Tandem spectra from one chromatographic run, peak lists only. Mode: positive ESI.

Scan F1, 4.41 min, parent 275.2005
# intense [over 20%]
55.055,69.070,79.055,81.070,91.055,93.070,95.086,105.070,107.086,109.101,111.081,119.086,121.101,131.086,133.101,135.080,145.101,147.117,157.101,159.117,173.132,174.137,199.148,235.169,275.200
# moderate [5 to 20%]
57.070,67.055,71.050,83.086,85.065,135.117,161.132,171.116,175.111,177.127,257.189

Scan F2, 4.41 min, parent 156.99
# intense [over 20%]
74.938,106.992,115.964,125.003
# moderate [5 to 20%]
78.997,92.948,97.008,133.975
# faint [up to 5%]
126.955

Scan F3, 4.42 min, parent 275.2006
# intense [over 20%]
55.055,67.055,69.070,71.050,79.055,81.070,85.065,91.054,93.070,95.086,105.070,107.049,107.086,109.101,119.086,121.101,131.085,133.101,135.080,145.101,147.117,149.096,157.101,159.117,173.132,175.112,257.189,275.200
# moderate [5 to 20%]
109.065,111.080,117.070,161.132,183.116,191.143,199.148,201.127

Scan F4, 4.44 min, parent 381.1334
# intense [over 20%]
189.018,207.028
# moderate [5 to 20%]
64.886,325.070

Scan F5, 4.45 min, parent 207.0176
# intense [over 20%]
115.964,133.975,184.969
# moderate [5 to 20%]
151.075,174.984
# faint [up to 5%]
147.117

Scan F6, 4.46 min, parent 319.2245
# intense [over 20%]
300.268,319.224
# moderate [5 to 20%]
301.272
# faint [up to 5%]
121.101

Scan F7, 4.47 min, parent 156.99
# intense [over 20%]
74.938,106.992,115.964,125.002,133.974
# moderate [5 to 20%]
78.997,92.948,97.008
# faint [up to 5%]
126.955

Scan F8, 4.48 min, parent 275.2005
# intense [over 20%]
79.055,81.070,91.055,93.070,95.086,105.070,107.086,119.086,121.101,131.085,133.101,145.101,147.117,151.075,159.117,161.132,173.132,217.121,275.200
# moderate [5 to 20%]
55.055,57.034,67.055,69.070,83.086,109.065,109.101,117.070,135.080,135.117,149.096,157.101,185.131,191.143,201.127,239.180,257.190

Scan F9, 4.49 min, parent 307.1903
# intense [over 20%]
57.034,83.050,111.044
# moderate [5 to 20%]
55.055,67.055,79.055,81.070,91.054,93.070,95.086,105.070,107.049,107.086,109.065,119.086,121.101,131.085,133.101,135.081,147.080,177.127

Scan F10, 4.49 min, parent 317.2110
# intense [over 20%]
133.101,159.117,205.122
# moderate [5 to 20%]
107.086,109.101,117.070,131.086,134.105,135.117,147.116,160.120,161.132,187.111,187.148,206.126,213.163,253.194,259.168,271.205,299.200,317.210
# faint [up to 5%]
91.054,105.070,119.086,121.101,123.081,125.096,145.101,173.132,215.143,229.195,243.210,300.203,300.268

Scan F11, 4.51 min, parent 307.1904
# intense [over 20%]
55.055,57.034,67.055,79.055,81.070,83.050,91.055,93.070,95.086,105.070,107.049,107.086,109.029,111.044,119.086,133.101,135.080,147.081,161.096
# moderate [5 to 20%]
69.070,83.086,84.053,97.101,109.065,109.101,112.047,117.070,121.065,121.101,131.085,145.101,159.080,171.117,177.127,179.107,261.185

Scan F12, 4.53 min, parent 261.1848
# intense [over 20%]
95.086,105.070,107.086,119.086,121.101,131.085,133.101,145.101,159.117,173.132,187.148,191.107,205.122,215.179,261.185
# moderate [5 to 20%]
55.055,67.055,69.070,79.055,81.070,83.086,91.055,93.070,107.049,109.101,117.070,123.117,135.080,135.117,147.117,151.075,173.096,187.112,216.182,243.174
# faint [up to 5%]
161.133

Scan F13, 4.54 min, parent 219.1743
# intense [over 20%]
57.034,93.070,95.086,107.086,119.086,121.101,131.085,145.101,147.117,159.117,161.132,173.133,189.091,201.164,219.174
# moderate [5 to 20%]
55.055,69.070,81.070,105.070,109.101,133.101,134.956,135.116,149.133,150.951,159.080,163.111,163.148,174.068,174.135,175.148,177.164,191.179,192.962,201.090,203.143

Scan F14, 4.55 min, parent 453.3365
# intense [over 20%]
81.070,93.071,95.086,105.070,107.086,109.101,119.086,121.101,123.117,133.101,135.117,145.101,147.117,159.117,161.132,173.132,175.148,177.164,187.148,189.164,191.179,199.147,201.164,203.179,213.164,215.179,219.174,315.049
# moderate [5 to 20%]
83.050,149.132,163.148,191.142,205.159,217.158,261.185,407.329

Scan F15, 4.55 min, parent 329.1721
# intense [over 20%]
329.172
# faint [up to 5%]
98.984,248.102

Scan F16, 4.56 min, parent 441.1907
# intense [over 20%]
195.029,231.065,249.076,313.070
# moderate [5 to 20%]
137.060,165.018,177.018,250.079,267.086,385.128
# faint [up to 5%]
189.018,203.034

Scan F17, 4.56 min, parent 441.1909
# intense [over 20%]
195.029,231.065,249.076,250.079,313.071
# moderate [5 to 20%]
135.080,137.060,165.018,177.018,189.018,196.032,232.068,267.086,314.074,385.128
# faint [up to 5%]
203.034,386.132

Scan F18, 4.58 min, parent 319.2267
# intense [over 20%]
159.117,161.132,191.106,205.122,215.179,243.174,255.211,261.185
# moderate [5 to 20%]
65.883,81.070,83.086,95.086,99.081,107.086,109.101,119.086,121.101,131.086,133.101,135.117,145.101,147.117,173.133,175.148,187.148,189.164,199.148,216.183,245.154,273.221,301.216,319.224

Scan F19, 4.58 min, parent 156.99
# intense [over 20%]
74.938,106.992,115.964,125.003
# moderate [5 to 20%]
92.948,97.008,133.975
# faint [up to 5%]
78.997

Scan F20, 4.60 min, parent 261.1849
# intense [over 20%]
69.070,81.070,93.070,95.086,105.070,107.086,109.101,119.085,121.101,123.044,131.085,133.101,135.117,145.101,147.117,159.117,173.132,187.148,191.107,203.179,205.122,215.179,243.174,261.186
# moderate [5 to 20%]
57.071,79.055,83.086,91.054,117.070,123.117,135.080,149.023,161.133,161.848,175.148,187.112

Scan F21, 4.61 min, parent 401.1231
# intense [over 20%]
123.044,151.039,177.018,191.033,195.028,205.086,207.029,223.096,231.065,249.075,283.059
# moderate [5 to 20%]
73.065,85.065,135.080,139.039,153.054,163.075,165.018,183.029,189.018,189.054,267.086,311.054

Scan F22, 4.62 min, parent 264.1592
# intense [over 20%]
95.049,123.044,149.023,166.050
# moderate [5 to 20%]
57.071,63.982,111.044,264.159
# faint [up to 5%]
93.034,167.053

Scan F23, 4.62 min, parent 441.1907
# intense [over 20%]
195.029,231.065,249.075,250.079,313.070
# moderate [5 to 20%]
135.080,137.060,165.018,177.018,189.018,196.032,232.068,267.086,314.073,385.127
# faint [up to 5%]
163.039,203.034,386.129

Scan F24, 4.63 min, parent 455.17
# intense [over 20%]
327.049,455.170
# moderate [5 to 20%]
328.053,363.086,381.096,395.111
# faint [up to 5%]
341.065,369.097,399.106

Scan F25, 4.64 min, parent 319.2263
# intense [over 20%]
159.116,161.133,191.107,205.122,215.179,261.185,319.223
# moderate [5 to 20%]
57.070,66.028,69.070,81.070,83.086,95.086,99.080,109.101,119.085,121.101,131.086,133.101,135.117,145.101,173.133,175.148,185.132,187.111,189.128,189.163,199.149,216.182,243.175,245.153,255.212,262.187,301.215
# faint [up to 5%]
67.055,123.117

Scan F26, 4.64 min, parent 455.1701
# intense [over 20%]
327.050,328.053,455.170
# moderate [5 to 20%]
123.044,223.096,231.065,249.075,363.085,381.096,382.100,401.123
# faint [up to 5%]
195.029,311.054,329.062,341.066,369.096,383.111,395.111

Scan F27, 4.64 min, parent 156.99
# intense [over 20%]
74.938,106.992,115.964,125.002,133.974
# moderate [5 to 20%]
92.948,97.008
# faint [up to 5%]
78.997,126.955

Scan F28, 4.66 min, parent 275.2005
# intense [over 20%]
67.055,69.070,79.055,81.070,83.086,91.054,93.070,95.086,105.070,107.086,109.101,119.086,121.101,123.081,131.085,133.101,135.080,135.117,145.101,147.117,149.096,157.101,159.117,161.133,171.117,173.132,191.143,257.189,275.201
# moderate [5 to 20%]
71.050,111.081,117.070,151.075,163.112,175.113,199.147

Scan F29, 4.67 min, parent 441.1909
# intense [over 20%]
195.029,231.065,249.075,313.070
# moderate [5 to 20%]
137.059,165.018,177.018,232.068,250.079,267.086,367.118,385.128
# faint [up to 5%]
123.044,135.080,203.034,314.073

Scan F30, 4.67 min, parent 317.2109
# intense [over 20%]
81.070,83.086,99.081,109.101,117.070,121.101,131.085,135.117,145.101,161.060,171.117,173.132,175.075,177.091,187.148,203.106,213.164,231.138,241.159,259.169,260.172,299.200
# moderate [5 to 20%]
57.071,91.055,95.086,105.070,107.086,119.085,133.101,149.132,157.101,189.090,214.167,232.141,271.169,317.210

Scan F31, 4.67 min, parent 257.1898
# intense [over 20%]
95.086,107.086,119.086,121.101,135.080,145.101,157.101,159.117,171.116,173.132,199.148,239.180,240.096,257.190
# moderate [5 to 20%]
67.055,69.070,81.070,93.070,105.070,109.065,109.101,131.086,133.101,135.117,143.085,147.116,169.101,183.117,187.148,197.132,201.128,213.163,215.179
# faint [up to 5%]
149.096,161.096,161.133

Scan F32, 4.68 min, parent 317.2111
# intense [over 20%]
117.070,121.101,131.085,135.117,161.060,175.075,203.106,213.164,231.138,241.158,259.169,299.201
# moderate [5 to 20%]
57.071,81.070,83.086,95.086,99.081,105.070,109.101,133.101,145.101,149.060,149.132,157.100,159.117,171.117,173.132,177.090,187.148,189.091,201.127,217.122,253.195,271.170,281.190,317.210

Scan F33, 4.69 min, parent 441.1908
# intense [over 20%]
195.029,231.065,232.068,249.076,250.079,267.086,313.070,314.073
# moderate [5 to 20%]
123.044,135.081,137.060,163.039,177.018,196.032,367.118,385.128,386.133
# faint [up to 5%]
165.018,189.019,189.054,233.080,268.089,441.192

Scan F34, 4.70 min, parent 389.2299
# intense [over 20%]
389.229
# faint [up to 5%]
81.016,133.101,177.013

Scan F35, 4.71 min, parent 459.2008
# intense [over 20%]
195.029,249.075,313.070,385.128
# moderate [5 to 20%]
113.964,118.968,137.060,141.958,159.969,163.039,177.018,231.065,233.081,250.078,267.086,314.071

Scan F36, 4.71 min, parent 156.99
# intense [over 20%]
74.938,106.992,115.964,125.003,133.975
# moderate [5 to 20%]
92.948,97.008
# faint [up to 5%]
78.997

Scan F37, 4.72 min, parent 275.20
# intense [over 20%]
55.055,63.958,67.055,69.070,81.070,91.055,93.070,95.086,105.070,107.086,109.101,119.086,121.065,121.101,131.085,133.101,135.117,145.101,147.117,159.117,163.112,173.132,275.200
# moderate [5 to 20%]
79.055,83.050,83.086,97.101,109.065,117.070,135.080,149.096,161.133,169.102,217.158,239.179,257.191

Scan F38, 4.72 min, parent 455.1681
# intense [over 20%]
327.050,363.087,381.097,455.170
# moderate [5 to 20%]
271.099,328.053,335.091,382.100,383.113,399.107
# faint [up to 5%]
364.088

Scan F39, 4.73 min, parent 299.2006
# intense [over 20%]
63.989,83.086,95.086,107.086,109.101,117.070,119.086,121.101,131.086,133.101,143.085,145.101,157.101,159.117,161.060,171.117,175.075,175.148,187.075,197.132,201.091,215.107,243.138,253.195,271.169,281.190,299.200
# moderate [5 to 20%]
69.070,81.070,93.070,105.070,129.070,147.117,183.116,185.132,239.179

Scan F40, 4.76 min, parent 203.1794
# intense [over 20%]
81.070,84.960,95.086,105.070,107.086,109.101,121.101,133.101,147.117,161.132,203.179
# moderate [5 to 20%]
67.055,93.070,119.086,175.148
# faint [up to 5%]
69.070,91.054,102.971,116.952,123.117,131.086,134.962,135.116,157.101,162.974,180.955,180.985,185.133

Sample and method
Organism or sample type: Euphorbiaceae
Mass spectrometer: Q-Exactive Plus
Study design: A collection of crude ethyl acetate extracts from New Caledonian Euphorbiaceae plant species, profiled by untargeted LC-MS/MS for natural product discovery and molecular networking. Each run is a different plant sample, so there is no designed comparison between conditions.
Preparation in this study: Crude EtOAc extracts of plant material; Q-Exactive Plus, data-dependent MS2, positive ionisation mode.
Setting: New Caledonia
Method: Q-Exactive Plus, ddMS2, positive mode
Extract: ethyl acetate
Material: plant crude extract
Dataset: New Caledonian Euphorbiaceae part1
Tags: euphorbiaceae, new-caledonia
Repository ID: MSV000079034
